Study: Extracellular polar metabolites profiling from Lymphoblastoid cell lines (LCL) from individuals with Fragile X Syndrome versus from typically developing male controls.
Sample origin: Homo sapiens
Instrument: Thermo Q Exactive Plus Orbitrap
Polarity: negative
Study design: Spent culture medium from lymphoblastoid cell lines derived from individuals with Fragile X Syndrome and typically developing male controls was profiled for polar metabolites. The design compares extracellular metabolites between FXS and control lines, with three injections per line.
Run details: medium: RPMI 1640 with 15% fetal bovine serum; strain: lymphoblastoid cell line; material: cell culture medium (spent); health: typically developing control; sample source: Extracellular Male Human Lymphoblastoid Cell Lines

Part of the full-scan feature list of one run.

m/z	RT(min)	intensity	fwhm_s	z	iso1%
83.024	12.61	6.4e5	33	-	-
148.050	12.61	5.7e5	42	-	-
94.979	12.64	4.1e6	9	-	-
131.035	12.71	8.0e5	26	-	-
121.051	12.71	4.7e5	42	-	-
90.008	12.71	4.6e5	44	-	-
109.039	12.98	1.0e6	35	-	-
76.969	12.98	1.0e6	292	-	-
91.029	12.98	5.8e5	58	-	-
134.893	13.03	2.6e6	6	-	-
130.086	13.03	9.9e5	80	1	7
145.061	13.03	9.0e5	6	-	-
173.103	13.10	2.1e7	22	1	7
131.081	13.10	5.7e6	22	1	6
369.198	13.10	1.1e6	22	-	-
521.328	13.10	5.3e5	15	1	21
156.077	13.12	5.8e5	14	1	6
195.086	13.17	4.7e5	38	1	8
94.979	13.24	4.0e6	16	-	-
80.964	13.24	4.8e5	22	-	-
128.034	13.27	7.1e5	36	-	-
107.035	13.36	1.6e6	13	-	-
83.024	13.36	5.5e5	30	-	-
106.040	13.39	2.9e6	19	-	-
132.056	13.39	7.9e5	19	1	10
93.033	13.39	6.1e5	31	-	-
131.035	13.39	5.4e5	16	-	-
130.086	13.53	8.1e5	6	-	-
80.964	13.56	4.9e5	15	-	-
83.024	13.61	5.2e5	10	-	-
130.086	13.65	7.2e5	20	-	-
94.979	13.68	3.7e6	16	-	-
94.979	13.85	3.8e6	10	-	-
93.033	13.92	5.7e5	10	-	-
94.979	13.97	4.1e6	7	-	-
130.086	13.97	7.8e5	10	-	-
107.035	14.00	1.4e6	7	-	-
145.051	14.00	6.8e5	9	1	7
132.056	14.00	6.2e5	26	-	-
80.964	14.00	4.7e5	20	-	-
91.029	14.00	4.6e5	7	1	6
94.979	14.04	3.8e6	4	-	-
107.035	14.24	8.2e5	9	-	-
94.979	14.26	3.8e6	7	-	-
130.086	14.26	6.4e5	16	-	-
91.029	14.34	4.9e5	6	-	-
107.035	14.36	1.5e6	23	-	-
80.964	14.36	4.7e5	15	-	-
130.086	14.51	6.5e5	9	-	-
94.979	14.53	3.9e6	6	-	-
83.024	14.53	5.0e5	7	-	-
130.086	14.68	6.9e5	13	-	-
107.035	14.80	1.3e6	10	-	-
130.086	14.82	6.1e5	7	-	-
80.964	14.82	4.9e5	7	-	-
93.033	14.90	6.0e5	132	-	-
83.024	14.95	5.1e5	12	-	-
80.964	14.97	4.8e5	6	-	-
94.979	15.09	3.9e6	6	-	-
109.039	15.09	9.5e5	34	-	-
83.024	15.09	6.2e5	12	-	-
132.056	15.12	7.6e5	59	-	-
130.086	15.17	5.4e5	6	-	-
80.964	15.29	4.7e5	28	-	-
130.086	15.31	5.8e5	9	-	-
94.979	15.34	3.8e6	15	-	-
83.024	15.36	6.2e5	7	-	-
107.035	15.39	1.6e6	23	-	-
132.056	15.39	8.0e5	7	-	-
83.024	15.48	8.1e5	7	-	-
91.029	15.48	5.7e5	7	-	-
94.979	15.51	3.6e6	6	-	-
107.035	15.51	1.8e6	19	-	-
109.039	15.51	1.2e6	25	-	-
130.086	15.58	5.7e5	15	-	-
91.029	15.58	5.0e5	7	-	-
94.979	15.87	3.7e6	18	-	-
130.086	15.87	6.5e5	7	-	-
83.024	15.87	5.0e5	9	-	-
83.024	15.99	5.9e5	7	-	-
91.029	15.99	4.6e5	10	-	-
80.964	16.04	4.7e5	12	-	-
107.035	16.19	1.5e6	41	-	-
109.039	16.19	1.1e6	45	-	-
83.024	16.19	7.5e5	12	1	3
80.964	16.19	4.7e5	9	-	-
130.086	16.24	6.2e5	22	-	-
83.024	16.31	5.7e5	7	-	-
80.964	16.34	4.9e5	12	-	-
